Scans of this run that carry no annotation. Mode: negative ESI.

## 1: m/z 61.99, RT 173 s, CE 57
strong (>30%): 61.99

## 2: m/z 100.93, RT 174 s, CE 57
strong (>30%): 99.93
weak (<5%): 99.95 100.90 100.93 100.93 100.95 100.96

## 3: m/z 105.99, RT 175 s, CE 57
strong (>30%): 60.00
medium (5-30%): 105.99
weak (<5%): 53.36 55.66 55.69 59.20 94.74 98.66

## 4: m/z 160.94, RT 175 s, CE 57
strong (>30%): 116.93
medium (5-30%): 99.93 115.92 117.93 142.92 160.84 160.94
weak (<5%): 53.72 61.99 100.93 100.99 104.90 116.95

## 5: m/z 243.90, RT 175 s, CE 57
strong (>30%): 61.99 243.90
medium (5-30%): 197.91
weak (<5%): 89.93 99.93 151.91 156.76 173.06 183.92 221.90 243.79 243.87

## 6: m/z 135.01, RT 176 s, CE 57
strong (>30%): 134.87 134.89
medium (5-30%): 99.93
weak (<5%): 54.62 54.83 60.16

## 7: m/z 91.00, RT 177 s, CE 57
strong (>30%): 68.39 77.46

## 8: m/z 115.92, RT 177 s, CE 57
strong (>30%): 99.93 115.92
medium (5-30%): 72.05 73.03 89.01 98.02 116.03 116.04 116.07
weak (<5%): 80.13 80.17 88.04 88.09 98.03 100.93

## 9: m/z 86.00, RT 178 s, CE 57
strong (>30%): 86.00
weak (<5%): 59.58 64.50 68.50

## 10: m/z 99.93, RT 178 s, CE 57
strong (>30%): 99.93
weak (<5%): 56.54 69.02 75.00

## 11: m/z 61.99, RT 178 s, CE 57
strong (>30%): 61.99

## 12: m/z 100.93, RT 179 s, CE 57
strong (>30%): 99.93
weak (<5%): 99.95 100.93 100.93 100.95 100.96

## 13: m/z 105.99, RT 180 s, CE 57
strong (>30%): 60.00
medium (5-30%): 105.99
weak (<5%): 54.74 74.06

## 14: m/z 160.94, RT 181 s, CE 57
strong (>30%): 116.93
medium (5-30%): 99.93 115.92 117.93 142.93 160.84 160.94
weak (<5%): 65.30 100.93 113.55 116.90 116.95 116.96 156.87

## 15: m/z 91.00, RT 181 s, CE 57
strong (>30%): 83.85 87.25 91.03

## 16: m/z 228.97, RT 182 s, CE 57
strong (>30%): 53.02 57.31 58.37 61.99 65.28 75.41 86.86 104.90 115.92 181.90 185.95 202.89 228.88

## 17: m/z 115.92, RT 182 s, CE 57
strong (>30%): 99.93 115.92
medium (5-30%): 72.05 73.03 98.02
weak (<5%): 55.98 56.43 87.95 89.01 96.53 99.01 107.19 113.54 116.03 116.03 116.07

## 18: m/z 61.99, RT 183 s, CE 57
strong (>30%): 61.99

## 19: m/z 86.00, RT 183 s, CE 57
strong (>30%): 86.00
medium (5-30%): 63.00
weak (<5%): 59.51 66.02 68.32

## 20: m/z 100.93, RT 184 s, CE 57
strong (>30%): 99.93
medium (5-30%): 100.93
weak (<5%): 99.95 100.90 100.93 100.95 100.96

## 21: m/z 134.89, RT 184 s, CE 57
strong (>30%): 134.87 134.89
medium (5-30%): 99.93
weak (<5%): 56.39 57.84

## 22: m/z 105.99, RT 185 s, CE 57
strong (>30%): 60.00
medium (5-30%): 105.99
weak (<5%): 56.71 61.99 84.06

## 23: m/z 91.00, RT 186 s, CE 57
strong (>30%): 55.82 58.72 86.72 90.93 91.03

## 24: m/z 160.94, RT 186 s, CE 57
strong (>30%): 116.93
medium (5-30%): 99.93 115.92 117.93 142.93 160.84 160.94
weak (<5%): 52.76 58.35 60.84 61.99 71.00 74.24 93.61 103.65 106.80 116.95 117.41 118.43

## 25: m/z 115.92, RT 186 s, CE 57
strong (>30%): 99.93 115.92
medium (5-30%): 72.05 73.03 89.01 98.02 116.07
weak (<5%): 67.81 69.62 73.93 96.94 100.93 116.03 116.03

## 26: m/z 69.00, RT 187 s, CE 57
strong (>30%): 69.00
weak (<5%): 53.61 58.20

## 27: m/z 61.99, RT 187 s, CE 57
strong (>30%): 61.99

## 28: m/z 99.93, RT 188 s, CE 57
strong (>30%): 99.93
weak (<5%): 63.74 79.76

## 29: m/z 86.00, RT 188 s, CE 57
strong (>30%): 86.00
weak (<5%): 57.61 66.82 68.23 85.63

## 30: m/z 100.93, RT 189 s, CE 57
strong (>30%): 100.93 100.95 100.96
medium (5-30%): 97.07 100.93

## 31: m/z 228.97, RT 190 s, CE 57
strong (>30%): 57.19 57.31 61.99 115.92 181.90 202.89 228.88
medium (5-30%): 103.98

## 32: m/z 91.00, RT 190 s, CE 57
strong (>30%): 80.38 82.13 91.03

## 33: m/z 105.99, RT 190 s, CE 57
strong (>30%): 60.00
medium (5-30%): 105.99
weak (<5%): 53.72 73.80

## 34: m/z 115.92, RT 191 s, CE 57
strong (>30%): 99.93 115.92
medium (5-30%): 72.05 73.03 98.02 116.07
weak (<5%): 50.40 89.01 89.49 99.01 100.93 116.03 116.04

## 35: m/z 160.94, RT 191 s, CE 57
strong (>30%): 116.93
medium (5-30%): 99.93 115.92 117.93 142.92 160.84 160.94
weak (<5%): 52.66 61.99 101.73

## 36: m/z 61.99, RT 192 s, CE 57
strong (>30%): 61.99

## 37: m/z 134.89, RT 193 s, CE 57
strong (>30%): 134.87 134.89
medium (5-30%): 99.93
weak (<5%): 54.63 79.93 85.53

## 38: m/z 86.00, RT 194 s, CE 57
strong (>30%): 86.00
weak (<5%): 63.77 81.48

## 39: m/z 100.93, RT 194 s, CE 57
strong (>30%): 99.93
medium (5-30%): 100.93
weak (<5%): 99.90 100.93 100.95 100.96

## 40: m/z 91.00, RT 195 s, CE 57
strong (>30%): 62.13 67.44 68.57 75.40 76.61 84.40 91.03

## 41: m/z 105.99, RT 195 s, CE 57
strong (>30%): 60.00
medium (5-30%): 105.99
weak (<5%): 54.63 74.56 91.69

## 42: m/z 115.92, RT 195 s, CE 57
strong (>30%): 99.93 115.92
medium (5-30%): 72.05 73.03 89.01 98.02 116.04 116.07
weak (<5%): 56.19 80.78 93.40 100.93 101.00 116.03

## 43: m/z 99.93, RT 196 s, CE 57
strong (>30%): 99.93
weak (<5%): 95.81 96.96 99.91

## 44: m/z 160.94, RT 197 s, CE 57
strong (>30%): 116.93
medium (5-30%): 99.93 115.92 117.93 142.92 160.84 160.94
weak (<5%): 61.99 77.86 84.63 116.95 119.35 125.50 135.87 151.43

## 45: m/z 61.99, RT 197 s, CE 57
strong (>30%): 61.99

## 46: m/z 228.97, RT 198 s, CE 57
strong (>30%): 54.60 56.01 61.99 115.92 117.26 137.91 180.28 181.90 228.89

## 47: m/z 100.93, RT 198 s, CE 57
strong (>30%): 99.93
medium (5-30%): 100.93
weak (<5%): 99.95 100.93 100.95 100.96

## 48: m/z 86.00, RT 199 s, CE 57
strong (>30%): 86.00
medium (5-30%): 59.11
weak (<5%): 52.60 57.24 64.87

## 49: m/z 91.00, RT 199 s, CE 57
strong (>30%): 76.69 77.83 90.93 91.03

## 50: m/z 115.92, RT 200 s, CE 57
strong (>30%): 99.93 115.92
medium (5-30%): 72.05 73.03 98.02 116.03
weak (<5%): 50.74 61.78 63.17 66.68 71.91 83.61 89.01 96.77 99.01 116.03 116.07

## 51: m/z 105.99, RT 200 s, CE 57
strong (>30%): 60.00
medium (5-30%): 105.99
weak (<5%): 66.99 71.38 73.89 85.52 87.84 99.85

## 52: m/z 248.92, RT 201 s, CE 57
strong (>30%): 61.99 99.93 115.92
medium (5-30%): 113.15 116.93 158.94 160.94 201.25 202.93 204.93 220.88
weak (<5%): 75.46 99.60 131.21

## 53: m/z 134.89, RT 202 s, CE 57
strong (>30%): 134.87 134.89
medium (5-30%): 99.93
weak (<5%): 67.55 97.55

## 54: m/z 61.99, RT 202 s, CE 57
strong (>30%): 61.99

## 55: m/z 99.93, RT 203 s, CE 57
strong (>30%): 99.93
weak (<5%): 65.98 68.89 83.97 96.89 99.95

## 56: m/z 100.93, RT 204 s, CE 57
strong (>30%): 99.93
medium (5-30%): 100.93
weak (<5%): 99.90 100.93 100.95 100.96

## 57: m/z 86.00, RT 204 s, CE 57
strong (>30%): 86.00
weak (<5%): 77.73 78.68

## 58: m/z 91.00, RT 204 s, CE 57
strong (>30%): 59.62 75.27 75.79 81.79 90.93 91.03

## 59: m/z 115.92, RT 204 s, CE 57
strong (>30%): 99.93 115.92
medium (5-30%): 72.05 73.03 98.02 116.04 116.07
weak (<5%): 75.96 88.04 89.01 116.03

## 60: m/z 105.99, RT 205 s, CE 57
strong (>30%): 60.00
medium (5-30%): 105.99
weak (<5%): 56.14 68.73

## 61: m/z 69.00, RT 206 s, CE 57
strong (>30%): 69.00
weak (<5%): 60.20

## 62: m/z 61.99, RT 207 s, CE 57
strong (>30%): 61.99

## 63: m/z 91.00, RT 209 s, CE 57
strong (>30%): 62.22 62.69 69.37 74.24 81.46 90.93 91.03

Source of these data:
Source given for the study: Eggerthella lenta
Instrument: Thermo Q Exactive HF hybrid Orbitrap
Sample: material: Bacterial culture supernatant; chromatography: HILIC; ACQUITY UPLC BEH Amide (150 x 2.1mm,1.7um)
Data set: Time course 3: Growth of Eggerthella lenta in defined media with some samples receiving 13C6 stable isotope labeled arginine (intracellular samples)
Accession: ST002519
